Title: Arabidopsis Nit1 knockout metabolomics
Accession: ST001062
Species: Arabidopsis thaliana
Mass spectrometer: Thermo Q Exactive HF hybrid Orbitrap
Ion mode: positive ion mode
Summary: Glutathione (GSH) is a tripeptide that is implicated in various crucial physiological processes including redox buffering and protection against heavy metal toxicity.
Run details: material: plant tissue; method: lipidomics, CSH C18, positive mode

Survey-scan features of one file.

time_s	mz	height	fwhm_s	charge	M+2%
95	414.322	8.8e5	4	1	-
96	370.296	1.2e6	3	1	-
96	375.251	1.0e6	3	1	-
96	458.348	9.7e5	3	1	-
96	149.024	4.3e6	6	-	-
96	242.284	1.3e6	3	1	-
96	299.258	9.9e5	3	1	-
96	784.477	5.4e5	3	1	7
97	330.243	4.6e5	3	1	-
97	284.332	1.9e6	3	1	-
98	375.322	1.5e6	3	1	-
98	172.133	8.1e5	2	-	-
98	792.490	5.1e5	5	1	-
98	702.472	1.5e6	5	1	10
98	671.273	1.0e6	4	1	25
98	634.408	4.9e5	3	1	-
98	633.197	4.4e5	4	1	22
99	797.446	8.9e5	4	1	-
99	450.343	7.6e5	7	1	-
100	375.268	3.6e6	2	1	4
100	427.267	2.8e6	6	1	3
100	422.312	1.8e6	6	1	-
100	256.300	7.0e5	3	1	-
100	704.450	4.9e5	3	1	-
100	314.269	4.8e5	3	1	-
101	370.296	1.7e6	3	1	-
101	353.269	9.9e5	2	1	-
101	402.358	6.7e5	3	1	12
101	391.225	5.2e5	3	-	-
101	270.316	4.8e5	4	1	-
102	692.451	1.9e6	3	1	10
102	660.425	1.2e6	3	1	11
103	127.586	7.4e5	3	-	-
103	600.327	5.9e5	3	1	-
103	127.589	4.9e5	3	-	-
103	548.312	4.5e5	2	1	-
103	590.297	5.6e5	4	1	39
105	530.349	8.5e5	3	1	-
105	485.291	6.7e5	3	1	-
105	502.317	4.6e5	3	1	-
105	174.128	4.4e6	3	1	-
105	325.235	5.3e5	3	-	-
105	326.379	4.7e5	3	-	-
106	718.467	7.2e5	4	1	12
107	674.441	1.1e6	8	-	-
107	149.024	4.6e6	9	-	-
108	786.493	1.1e6	3	1	11
110	141.001	3.4e6	31	-	-
110	249.112	7.9e5	2	1	-
110	251.047	4.9e6	3	1	-
110	376.249	3.8e6	3	1	4
110	353.173	2.8e6	3	1	3
110	363.172	1.4e6	3	1	-
110	418.296	5.5e5	3	1	9
110	385.154	5.5e5	2	1	-
110	401.284	5.4e5	3	1	-
111	408.230	2.0e6	3	1	-
111	450.277	5.4e5	2	1	-
111	676.420	4.7e5	3	1	-
112	375.269	9.3e5	3	1	-
112	812.509	9.0e5	3	1	10
112	468.390	5.3e5	3	1	-
113	380.337	7.9e5	3	1	-
113	424.364	6.3e5	3	1	-
114	523.246	2.2e6	2	1	8
114	529.328	1.3e6	3	-	-
114	337.201	1.2e6	3	1	-
114	572.396	1.2e6	2	1	14
114	435.290	1.1e6	4	1	-
114	666.435	8.8e5	3	1	-
114	336.311	8.6e5	2	1	-
114	275.259	7.9e5	3	1	-
114	292.285	5.8e5	3	1	-
114	553.328	5.3e5	2	1	-
114	189.112	5.3e5	2	-	-
114	125.577	4.8e5	2	-	-
115	163.133	1.4e6	33	-	-
117	770.461	5.2e5	3	1	-
118	325.274	5.3e5	3	1	-
118	820.475	4.6e5	3	1	-
119	485.290	2.0e6	3	1	6
119	507.272	1.9e6	3	-	-
120	285.222	2.2e6	4	1	-
120	786.493	7.1e5	3	1	16
120	163.133	1.4e6	18	-	-
120	303.232	1.4e6	3	1	-
120	348.290	6.9e5	3	1	-
121	639.404	4.7e5	5	1	-
121	617.421	1.2e6	12	1	-
122	377.267	7.3e5	2	1	-
122	756.446	6.3e5	3	1	10
123	259.206	4.1e6	3	1	2
124	678.472	5.3e5	3	1	-
124	704.487	3.0e6	5	1	13
125	530.348	1.8e6	3	1	7
125	502.317	1.1e6	3	1	4
125	485.290	1.0e6	3	1	-
126	825.477	4.5e5	3	1	-
127	305.248	6.4e5	3	1	-
127	300.290	5.2e5	3	1	-
